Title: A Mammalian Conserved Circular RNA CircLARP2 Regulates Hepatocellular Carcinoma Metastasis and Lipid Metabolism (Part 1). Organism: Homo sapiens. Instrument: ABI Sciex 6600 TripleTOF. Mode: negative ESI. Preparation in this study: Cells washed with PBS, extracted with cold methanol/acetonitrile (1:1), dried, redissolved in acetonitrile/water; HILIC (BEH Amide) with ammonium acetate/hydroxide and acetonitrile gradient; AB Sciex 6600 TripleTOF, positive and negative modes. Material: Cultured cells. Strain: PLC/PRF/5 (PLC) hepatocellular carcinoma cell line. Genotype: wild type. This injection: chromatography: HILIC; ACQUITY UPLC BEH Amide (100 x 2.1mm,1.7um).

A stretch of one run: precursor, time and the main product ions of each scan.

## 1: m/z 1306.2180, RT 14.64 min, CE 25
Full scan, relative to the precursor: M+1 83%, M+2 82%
30-100%: [1155.817,217.843,437.450,356.791,662.077,403.720,108.935,312.204]

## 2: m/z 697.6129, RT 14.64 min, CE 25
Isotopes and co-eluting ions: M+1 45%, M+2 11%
30-100%: [301.905,675.002,491.852,136.174]

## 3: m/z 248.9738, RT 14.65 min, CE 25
30-100%: [248.974,112.985]
0-5%: [180.910]

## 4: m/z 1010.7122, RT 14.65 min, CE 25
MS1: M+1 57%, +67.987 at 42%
30-100%: [112.985]
0-5%: [382.264,104.310,386.910]

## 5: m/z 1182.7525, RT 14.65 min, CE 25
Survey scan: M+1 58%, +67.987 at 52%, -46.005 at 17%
30-100%: [112.985]
5-30%: [174.956,301.905,180.973,1000.789,940.783,1111.127,696.858,335.857]

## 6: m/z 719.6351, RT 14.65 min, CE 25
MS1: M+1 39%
30-100%: [84.008,82.953,185.932,402.164]
5-30%: [136.945]

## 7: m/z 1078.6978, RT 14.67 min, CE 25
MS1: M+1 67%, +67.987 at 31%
30-100%: [112.985]
5-30%: [301.904,180.974,800.326,484.308,442.236,404.293,93.858,253.002,129.877]
0-5%: [240.868,315.673,222.976]

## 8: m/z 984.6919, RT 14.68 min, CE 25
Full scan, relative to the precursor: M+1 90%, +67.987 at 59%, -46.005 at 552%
30-100%: [112.985]
5-30%: [158.975,327.235,115.920,281.250,973.087,255.987,494.678]

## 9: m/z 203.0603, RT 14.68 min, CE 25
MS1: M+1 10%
30-100%: [161.013]
5-30%: [203.060,118.966,114.938,160.892]
0-5%: [156.998,158.997]

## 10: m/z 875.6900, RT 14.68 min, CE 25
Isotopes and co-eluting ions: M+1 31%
30-100%: [815.692,281.249,282.253]
5-30%: [168.042,78.958,189.913,137.894,535.079,552.612,215.781,800.858,497.104,110.120,222.107]
0-5%: [356.670]

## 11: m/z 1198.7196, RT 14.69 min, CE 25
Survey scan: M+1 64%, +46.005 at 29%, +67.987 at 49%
30-100%: [112.985,1038.710,174.957,730.926,227.829,1106.686,125.048]

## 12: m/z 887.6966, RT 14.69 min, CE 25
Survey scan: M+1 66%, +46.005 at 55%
30-100%: [827.705]
5-30%: [301.904,168.044,372.342,418.665,763.192,112.984]
